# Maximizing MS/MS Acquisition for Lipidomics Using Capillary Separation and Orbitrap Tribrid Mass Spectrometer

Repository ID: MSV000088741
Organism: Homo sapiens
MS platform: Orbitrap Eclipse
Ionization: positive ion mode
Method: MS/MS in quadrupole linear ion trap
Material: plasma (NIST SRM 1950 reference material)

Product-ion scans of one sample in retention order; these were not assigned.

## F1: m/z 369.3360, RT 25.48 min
56.9761	78
73.0330	73
81.0930	113
91.0210	89
95.0860	161
109.1441	169
123.0940	85
135.1120	163
147.1700	231
148.9651	984
161.1310	211
167.0620	830
175.0670	80
203.1080	84
257.2000	86
281.1130	197
298.9580	1000
327.1150	310

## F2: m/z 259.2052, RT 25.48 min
54.9001	494
57.0170	487
71.0270	422
81.0280	466
95.1230	418
98.8690	287
101.1080	1000
107.0320	333
110.9180	577
116.9750	293
121.1080	284
122.9600	522
129.0020	641
147.0311	333
158.9840	338
173.1790	296
217.1501	483
241.0671	329

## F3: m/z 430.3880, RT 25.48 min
71.0700	152
81.0750	86
85.1171	89
123.1130	213
163.0720	191
164.0560	145
165.0341	1000
166.0660	517
177.1271	117
202.1120	112
203.2031	114
204.2150	169
205.2520	162
216.2161	175
311.2620	115
359.1000	85
359.9131	556
374.2720	104

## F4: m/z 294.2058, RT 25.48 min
57.0080	83
59.0320	16
72.9921	227
81.0340	17
91.0161	206
95.0920	15
123.1030	18
137.0620	20
161.0450	16
179.1020	19
193.1181	26
221.1370	37
222.0600	18
225.0291	1000
227.0050	147
228.9930	22
249.0710	20
277.1920	27

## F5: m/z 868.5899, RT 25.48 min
86.0710	81
184.0820	1000
202.2261	13
267.9680	53
387.2861	15
478.2101	27
488.1100	22
528.2881	19
550.4670	20
562.2820	31
582.3600	15
591.5391	122
601.6690	27
612.2541	39
685.5490	22
809.3860	19
822.5390	53
823.0130	14

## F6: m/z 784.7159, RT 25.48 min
85.9550	40
86.9460	918
95.8740	113
96.8990	40
98.0230	156
98.8570	139
104.9590	186
183.1090	1000
185.8990	98
313.3560	95
478.3940	225
496.4010	501
502.3491	43
504.4360	43
522.3990	81
528.3911	219
546.4321	47
601.6110	175

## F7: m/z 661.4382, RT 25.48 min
184.0540	29
264.2180	16
314.3271	115
315.3170	259
493.2140	28
502.5960	18
520.4221	11
549.3530	224
605.0341	19
605.4960	1000

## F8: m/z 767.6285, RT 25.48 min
86.0291	50
104.0520	13
124.9781	19
184.0871	1000
185.0520	235
186.0161	112
187.0270	12
586.5610	18
645.5520	10

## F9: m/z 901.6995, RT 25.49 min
86.1201	237
103.9670	326
184.0381	1000
228.0311	184
301.1971	204
325.0260	205
325.8700	215
326.2450	186
396.3200	260
487.0930	291
511.5670	299
580.9300	235
641.9860	304
661.5910	339
744.1190	185
756.9970	294
768.9830	184
799.5770	177

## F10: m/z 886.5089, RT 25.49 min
86.0861	106
104.0880	20
124.9461	38
180.9751	15
184.1131	1000
241.8180	18
242.1270	35
282.1271	14
283.0970	34
285.9800	42
315.1080	16
478.2740	65
479.3331	19
496.3780	16
528.4360	111
562.2911	12
659.5710	17
759.2850	16

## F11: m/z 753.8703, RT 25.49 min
87.0350	110
95.8990	35
98.9330	19
127.8270	70
183.0780	184
183.7760	1000
185.8830	13
464.3790	56
482.4000	114
511.4420	54
529.4691	11
570.6210	57

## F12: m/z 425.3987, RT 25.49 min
56.9650	360
66.9830	854
71.0090	178
81.0860	137
85.0640	563
95.0080	337
98.9961	104
113.0410	1000
131.0260	109
135.1151	83
154.9710	118
202.9350	72
203.2540	73
355.3990	146
355.8120	123
369.1800	73
400.9750	97
407.3690	74

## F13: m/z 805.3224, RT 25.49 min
86.0810	194
87.1220	34
97.0170	31
123.1240	21
146.9581	193
148.0880	20
184.0791	891
185.1720	105
313.3210	57
314.2310	28
328.2930	27
490.2271	30
521.2770	18
600.5350	105
621.5421	123
622.0131	21
622.6091	1000
746.5551	371

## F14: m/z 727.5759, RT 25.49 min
70.9710	43
86.0540	116
146.9190	38
184.1140	1000
185.0501	33
264.3070	25
364.1530	25
468.0100	27
482.1771	28
522.5120	28
543.6260	81
544.5900	589
547.3401	24
586.4330	34
586.7630	55
667.5080	25
668.5610	317
710.4171	31

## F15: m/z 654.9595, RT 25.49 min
300.1910	227
355.1940	110
356.3410	146
356.8251	152
359.0741	145
384.9270	107
386.8201	584
428.7020	331
429.0550	111
470.8030	289
512.9590	434
513.7690	123
527.9930	293
555.0190	1000
582.2720	187
586.8950	195
598.7350	119
638.2541	228

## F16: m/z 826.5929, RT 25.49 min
86.1110	88
124.9790	21
184.0650	1000
184.9810	106
186.0890	74
213.9160	25
328.0690	16
416.2000	15
478.5361	27
487.2630	14
502.4661	42
504.4131	19
537.1400	19
643.5370	39
644.1310	17
753.9120	15
767.4171	27
767.7250	53

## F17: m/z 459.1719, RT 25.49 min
91.0191	115
123.0370	116
149.0700	349
150.0060	143
158.9630	842
166.9070	257
168.0230	126
221.0481	297
222.1860	162
224.9881	459
226.0770	248
226.9231	122
238.9600	196
240.0380	259
295.9491	207
299.1760	198
300.0770	311
383.3701	1000

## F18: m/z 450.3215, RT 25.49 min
56.9740	100
59.9820	37
71.0540	101
85.0720	77
88.0560	48
123.1480	41
135.1360	44
141.1380	242
149.0800	55
207.1680	46
284.8721	43
324.2150	50
337.2780	82
338.2120	325
355.0010	44
393.2971	212
394.3130	1000
432.3331	64

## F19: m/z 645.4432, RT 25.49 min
85.9571	57
120.9860	56
226.9751	53
283.3340	57
333.2540	49
373.2751	53
393.2521	60
449.2610	57
522.3700	54
533.3540	51
534.4510	236
562.2600	110
574.7420	63
589.4300	91
589.8070	50
590.3950	1000
590.9211	245
628.5440	173

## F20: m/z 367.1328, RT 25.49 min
57.0621	56
58.0360	35
58.9570	179
68.9660	44
71.0590	42
94.9710	40
100.9741	1000
123.0300	45
153.0000	59
159.1150	66
169.0841	37
197.0811	309
198.0501	274
210.1460	46
251.7441	48
311.1420	67
333.3980	56
353.0561	354

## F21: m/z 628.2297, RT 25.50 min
67.0160	221
71.0540	273
81.0690	262
91.0320	263
95.1221	375
97.0230	295
109.0970	282
121.0900	217
133.0470	255
203.1890	331
204.0141	233
223.0000	235
225.0070	435
227.0400	360
298.9700	242
341.3231	900
342.3660	1000
355.0480	342

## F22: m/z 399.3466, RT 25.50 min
56.9551	871
71.1050	471
83.0320	407
85.0460	469
88.1170	555
101.0390	433
111.0000	339
147.0590	189
165.1011	204
198.9460	251
221.0110	240
231.1360	265
239.0640	202
249.2001	716
267.1490	1000
277.1541	630
356.6940	429
372.8920	228

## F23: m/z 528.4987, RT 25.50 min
70.9420	83
85.1000	77
86.0900	1000
87.1111	82
102.1330	849
123.1260	39
124.9540	125
132.9850	49
162.9780	112
181.0110	285
184.0930	493
201.1660	34
264.2961	35
271.2180	34
345.1280	44
469.2710	268
472.2740	93
510.3411	83

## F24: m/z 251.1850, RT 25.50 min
56.9580	543
59.0481	572
59.9250	122
99.0550	389
101.0390	339
116.8480	87
119.8700	95
121.1590	112
149.0680	190
150.0430	323
173.2100	88
178.0591	184
191.0410	168
195.9971	432
224.0710	501
228.8520	86
234.1790	440
235.1200	1000

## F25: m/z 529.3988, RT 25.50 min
59.9220	11
86.1011	64
102.1410	27
103.0950	11
104.1131	607
180.9590	13
184.0551	1000
185.0140	12
258.0540	16
346.0780	10
417.1450	13
452.4070	10
473.2880	30
511.4150	161

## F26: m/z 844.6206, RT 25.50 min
86.1191	63
125.0000	29
146.9960	58
184.0520	1000
264.2520	100
504.4701	11
639.5840	15
661.6130	168
776.6740	17
785.5460	67

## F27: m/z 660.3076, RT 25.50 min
71.0671	30
73.9411	31
85.0971	28
104.0521	28
184.1070	23
314.3451	329
315.3741	881
408.0251	37
410.9120	15
452.8790	20
493.4561	16
494.7370	20
520.5521	21
536.9791	27
549.3311	250
605.4210	1000
606.1960	28
618.8881	21

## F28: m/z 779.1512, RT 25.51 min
146.9640	102
184.1030	1000
185.0180	61
224.9491	47
355.2180	76
357.9580	68
429.8401	48
470.7990	49
513.8890	95
595.3900	51
596.3911	120
597.5630	75
621.5560	84
629.3101	46
638.8410	60
716.6111	54
720.5920	163
721.2050	46

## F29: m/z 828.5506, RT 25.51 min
70.9800	13
86.0250	93
125.0450	23
146.9590	73
184.0961	1000
185.0220	98
513.2870	11
623.5220	39
645.2120	25
645.6000	419
769.2291	11
769.5580	116

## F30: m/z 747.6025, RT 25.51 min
86.0611	37
125.0240	13
147.0370	61
184.0860	1000
185.0551	142
286.2630	89
287.2770	151
601.5421	22
623.5801	114

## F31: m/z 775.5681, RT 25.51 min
79.0670	49
81.0701	71
91.1060	63
93.0900	68
95.1341	81
119.0910	53
146.9440	594
184.0591	266
185.0280	81
186.0500	60
292.3210	57
385.3150	448
386.3500	535
390.3510	162
391.3070	138
570.6210	437
592.6260	1000
716.6151	583

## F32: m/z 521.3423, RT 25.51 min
86.0441	57
94.9431	23
97.0531	21
104.0630	426
105.1221	109
148.9671	24
184.0401	1000
185.0551	197
223.0480	56
264.2540	73
281.1660	21
299.1300	25
300.9060	39
303.8070	22
409.3800	30
416.9770	32
465.3700	176
503.2530	49

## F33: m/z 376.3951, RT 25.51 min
81.0081	193
95.0450	151
109.1350	290
123.1220	156
124.0801	109
133.0900	112
135.0840	288
147.0800	461
149.1010	184
161.1310	365
175.1470	237
212.1761	108
215.0860	136
240.2240	107
266.3150	132
294.3321	164
341.2020	199
376.3961	1000

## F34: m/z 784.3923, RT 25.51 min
85.9100	12
87.0820	239
99.0830	12
99.9170	14
184.0441	1000
313.3110	11
478.4190	24
496.3930	55
522.3500	15
528.3701	23
601.5870	23

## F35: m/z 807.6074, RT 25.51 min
87.1070	12
125.0410	21
146.9810	125
184.1160	1000
185.0461	124
313.3751	12
602.5790	79
623.5460	52
624.1650	12
624.5950	376
747.5900	13
748.5891	147

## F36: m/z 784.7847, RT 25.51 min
86.9370	268
95.0830	17
96.9170	15
98.8580	14
99.8590	33
124.9220	22
183.9220	1000
186.0170	20
313.3110	15
478.3900	39
496.4370	90
502.4030	13
504.4301	12
522.4310	23
528.4230	38
601.6000	39

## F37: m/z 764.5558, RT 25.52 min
83.0531	44
85.9860	146
109.0220	80
120.9430	60
131.0760	48
164.0140	41
184.0551	998
185.0270	150
286.2890	92
313.2810	61
571.7020	66
582.5170	419
623.4781	72
624.5740	1000
706.2090	44
706.5640	373
722.9560	44
748.2920	84

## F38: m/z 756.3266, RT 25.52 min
86.1210	39
125.0561	15
184.1250	1000
185.0551	211
186.0560	165
187.0410	19
314.3661	139
571.5881	64

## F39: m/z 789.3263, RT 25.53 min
68.9980	58
71.0360	72
81.0620	69
86.0700	182
146.9270	264
184.0531	992
185.0240	302
186.0350	415
187.0810	120
188.0211	81
280.3240	67
312.3270	61
489.9240	69
584.5520	86
606.6000	465
729.6080	89
730.5491	1000
772.2900	56

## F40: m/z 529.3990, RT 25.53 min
86.0171	58
104.0570	574
127.0851	17
184.0791	1000
185.0120	256
258.0901	21
259.1121	19
271.2661	42
277.8860	16
285.2940	33
299.2610	56
347.2560	43
369.2321	38
473.9400	24
474.3521	89
495.4700	50
512.4191	190
512.8340	19

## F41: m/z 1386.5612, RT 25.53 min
183.9601	348
504.8651	511
546.7261	601
570.4061	288
573.0250	388
574.7920	382
590.7530	483
601.3970	312
602.6200	396
604.8470	341
617.1960	735
648.0521	357
648.9390	537
675.0521	590
677.2620	302
696.1200	312
699.7421	1000
848.1690	319

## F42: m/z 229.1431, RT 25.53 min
54.9450	159
57.0261	88
69.1030	250
73.0370	38
81.0430	57
83.0850	54
88.0670	84
93.0080	39
97.1131	55
99.0390	42
100.0820	1000
105.0320	69
108.0910	100
109.0320	63
123.1280	33
151.0681	193
183.1161	32
211.0441	55

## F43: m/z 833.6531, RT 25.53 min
71.0500	14
87.1090	16
95.0791	12
125.0330	25
146.9120	262
184.0390	1000
185.0670	84
491.3300	11
492.3690	15
627.5991	18
628.5801	161
649.5570	107
650.6010	745
773.5320	19
774.5690	259

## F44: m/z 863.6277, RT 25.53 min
86.0421	123
86.9081	42
95.1240	66
109.0580	39
125.0120	43
184.0500	773
185.0670	234
186.0650	138
244.0270	48
262.0270	35
264.2401	311
264.9130	79
478.2090	38
502.3761	40
503.6560	45
521.5071	107
603.5961	1000
604.1450	92

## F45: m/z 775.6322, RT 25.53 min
79.0790	51
81.0561	60
91.0971	56
93.0790	55
95.1161	79
146.9861	609
184.0891	177
185.0811	61
292.3490	47
293.3660	50
385.3660	418
386.3370	502
390.2950	153
391.3260	136
474.3890	49
570.6830	411
592.6160	1000
716.6010	551

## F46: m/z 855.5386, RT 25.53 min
95.0860	17
146.8891	186
184.0300	197
283.9870	15
285.8320	11
464.2300	18
467.3710	18
478.2280	15
483.2711	18
502.4500	16
511.3420	61
515.5110	15
539.2810	16
651.5870	114
673.5250	1000
674.1810	21
797.6580	323
810.5800	30

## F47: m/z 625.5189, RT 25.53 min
66.9641	171
69.0471	145
81.0431	217
83.0370	188
91.1171	194
93.0431	146
95.0930	317
97.1121	197
109.1281	158
119.0900	179
121.0790	144
203.2080	216
221.0910	149
239.0300	211
339.3531	1000
341.3460	169
569.6150	164
625.5231	932

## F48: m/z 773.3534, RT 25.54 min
79.0930	67
81.1080	67
91.0661	74
105.1451	45
107.1421	48
109.1380	37
119.1380	54
131.1051	44
133.1651	43
147.1570	63
184.0730	412
185.1171	108
186.0771	41
292.3450	98
384.8851	45
385.3010	1000
390.3920	316
591.5740	37

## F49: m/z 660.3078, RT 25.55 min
73.9120	43
184.0391	89
314.2570	150
315.3820	615
316.3290	1000
411.8060	80
453.8210	104
468.8620	49
495.7350	50
496.1500	75
510.9540	76
521.7090	68
537.9610	131
549.2281	48
550.2960	106
605.3710	69
606.4690	812
619.8510	51

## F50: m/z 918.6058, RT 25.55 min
119.1521	111
184.1060	307
290.0240	285
308.0520	87
329.7470	88
349.0421	84
355.3161	148
509.7450	123
628.4960	99
641.5790	1000
641.9900	112
650.5831	175
716.7620	103
774.3120	113
774.6310	263
823.2680	79
833.6931	164
901.9631	125

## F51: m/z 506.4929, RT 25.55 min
86.0740	23
95.0731	13
104.0800	53
184.0571	19
238.0720	44
250.3111	1000
252.2660	14
256.1451	13
268.2310	139
476.5521	25
488.4970	15

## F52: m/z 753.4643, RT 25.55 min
105.0030	13
183.1770	124
183.8570	1000
464.3581	28
482.3820	72
511.4640	33
570.6180	37

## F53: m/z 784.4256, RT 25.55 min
104.9700	45
184.0660	1000
186.0680	29
478.4010	37
496.4580	80
502.4060	18
504.4401	22
522.3980	43
524.4360	14
528.3820	40
546.4241	10
601.5850	52

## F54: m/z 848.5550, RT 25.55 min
71.0580	31
85.9761	164
124.9770	27
146.9031	21
149.1291	18
163.0720	91
184.0721	1000
185.0960	48
438.1400	26
571.4240	18
597.4760	99
627.4340	16
627.8900	17
665.4920	104
721.4400	47
780.6640	32
789.4150	145
789.7460	66

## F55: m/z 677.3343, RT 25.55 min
146.9310	36
184.0791	124
209.1640	23
315.3230	87
428.7791	46
470.7191	37
485.9321	20
511.3520	86
513.0341	46
527.9841	23
555.0541	32
567.1481	118
567.4540	122
623.5571	271
661.3430	35
661.6771	30
662.3801	1000
662.9700	40

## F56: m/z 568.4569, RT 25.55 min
70.9351	17
80.9800	20
103.9680	38
123.1001	148
163.1590	18
184.0260	194
235.2131	33
252.1810	19
284.2751	23
284.6920	22
311.2250	116
328.3690	28
368.3980	1000
394.1130	23
497.5310	24
512.2231	20
533.4030	36
550.6400	27

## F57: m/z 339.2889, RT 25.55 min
54.9461	443
56.9211	934
67.0081	170
69.0151	935
71.0151	480
81.0821	363
85.0390	249
95.1280	337
97.0451	1000
109.1191	302
111.0090	391
121.1350	256
125.0690	170
135.1240	218
149.1541	224
283.1670	484
304.3580	433
322.2550	274

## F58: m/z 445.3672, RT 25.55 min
57.0040	103
71.0501	156
73.0561	223
91.0270	174
121.0770	56
139.0491	156
149.0380	152
167.0300	166
185.1030	253
186.1151	157
203.1020	1000
204.1050	681
223.0010	60
225.0381	56
239.1310	49
324.9961	57
341.0080	119
358.9990	774

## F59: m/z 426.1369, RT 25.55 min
56.9740	231
67.0390	383
71.0230	368
80.9981	219
85.0640	476
95.0731	186
100.9921	270
113.0670	344
121.0641	111
131.1010	149
228.9541	1000
271.0270	657
348.8930	258
349.3480	130
355.6840	716
356.2021	233
383.3710	193
383.7380	215

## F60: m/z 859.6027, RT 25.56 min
80.9960	43
86.1151	223
147.0450	503
147.9510	39
184.0540	611
185.0110	73
283.7570	41
285.0460	35
653.4800	35
654.4720	134
654.9171	46
675.4481	50
675.7540	35
676.5040	1000
676.8960	37
799.5801	43
800.6010	314
801.0310	93

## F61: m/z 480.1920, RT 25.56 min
56.9900	269
86.0660	790
142.0090	425
181.0760	320
184.0780	729
221.9801	326
223.0621	808
225.2040	291
240.1121	468
241.2170	439
296.8571	412
301.1631	468
302.0640	308
339.3050	1000
367.9440	504
371.4191	234
424.2180	741
462.7791	313

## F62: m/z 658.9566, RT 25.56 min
328.0500	252
408.7171	481
423.8530	221
450.6960	550
465.9100	476
473.7610	169
492.7061	393
493.0490	463
494.9840	268
507.8330	496
508.2720	176
509.6220	269
510.8730	378
521.7970	357
534.8370	1000
574.7770	209
616.8130	302
617.7020	221

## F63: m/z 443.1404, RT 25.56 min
57.0370	74
71.0911	121
97.0840	13
121.0920	53
139.0961	136
149.1050	25
157.0590	14
167.0500	16
185.0860	319
203.0871	1000
203.9390	17
205.0390	10
221.0610	14
222.0200	19
239.1280	20
240.0641	14
315.1720	17

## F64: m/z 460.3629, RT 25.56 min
56.9120	294
72.9911	362
123.1000	370
149.0620	1000
150.8820	288
158.8430	852
166.9721	534
221.1541	554
223.0890	435
224.9800	829
226.9551	893
239.1011	676
241.0150	600
297.1901	349
298.9831	458
300.1000	323
300.9110	377
384.3780	868

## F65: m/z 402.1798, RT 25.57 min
99.0230	1000
100.0340	449
149.0320	197
167.0850	184
168.0040	156
171.1400	328
185.0390	176
221.0970	298
222.1140	437
225.0870	791
226.0201	763
227.0100	171
239.0300	476
240.0480	873
294.9820	166
296.1041	727
299.9950	319
314.0960	226

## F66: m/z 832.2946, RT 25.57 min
71.0780	16
86.1090	156
93.0500	10
95.0791	12
146.9901	302
184.0701	348
299.0261	28
355.1310	34
359.0230	17
491.1800	20
491.5081	16
627.6151	206
649.5930	1000
773.6151	356

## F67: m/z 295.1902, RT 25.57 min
56.9281	75
73.0471	217
90.9970	231
95.1000	23
109.1000	17
123.0231	14
133.0811	17
137.0530	19
149.0700	13
175.0300	20
193.1450	18
221.0551	26
222.1960	15
225.0170	1000
227.0350	151
229.0070	31
249.2860	24
277.1950	25

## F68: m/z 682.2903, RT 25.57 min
149.0370	77
155.0541	64
166.1500	60
224.9220	87
238.9900	74
240.0540	60
264.2950	1000
264.8881	157
282.0700	65
299.0250	143
335.6840	69
420.2390	98
496.4850	58
502.4880	214
536.5000	75
593.5720	64
638.4730	55
664.4100	56

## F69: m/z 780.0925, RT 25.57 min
71.0260	28
86.1150	221
109.0710	21
123.0160	11
125.0370	14
146.9500	444
184.0650	849
196.0900	11
263.2841	17
441.1821	14
465.1811	32
524.3210	11
575.5680	304
597.1230	36
597.5630	1000
721.5210	530

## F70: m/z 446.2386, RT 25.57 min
71.0690	108
73.0591	289
91.0490	241
99.0291	1000
139.0650	93
140.1030	100
149.0230	228
167.0770	213
185.1191	132
186.1541	120
203.1010	404
204.1350	364
205.0641	169
285.1510	89
342.0020	101
359.0290	359
359.9720	967
430.0920	125

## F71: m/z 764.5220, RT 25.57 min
71.0160	40
81.1171	58
86.0561	43
91.0690	82
95.0101	43
146.9730	78
164.0070	87
184.0070	870
185.0830	62
195.0370	60
286.3110	667
287.3191	913
570.6570	40
592.5700	96
601.6641	70
623.5440	1000
705.6180	45
747.3511	441

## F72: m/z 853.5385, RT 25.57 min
85.9740	172
104.1080	113
184.1100	1000
263.0880	90
268.0351	766
282.2350	68
283.2540	92
283.7661	89
284.0790	894
322.0280	233
464.2410	99
518.2930	104
569.5591	77
570.5571	665
573.3810	102
670.5710	128
711.5270	81
794.5580	113

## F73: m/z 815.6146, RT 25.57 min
81.0310	16
86.1060	152
87.0851	19
95.1161	19
124.9860	22
146.9310	134
184.0840	1000
185.0641	331
185.9861	221
187.0381	84
187.9810	28
610.5770	39
631.4340	40
632.5671	286
633.1560	20
755.5770	35
756.2601	48
756.6010	328

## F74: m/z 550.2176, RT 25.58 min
148.9940	159
221.1100	159
222.0211	152
223.0940	195
226.0160	128
239.0780	259
240.0161	272
240.9570	258
241.8890	99
297.1471	124
298.1650	101
356.8520	288
371.2190	131
372.1360	220
384.7520	1000
426.8281	490
469.0351	238
510.8931	165
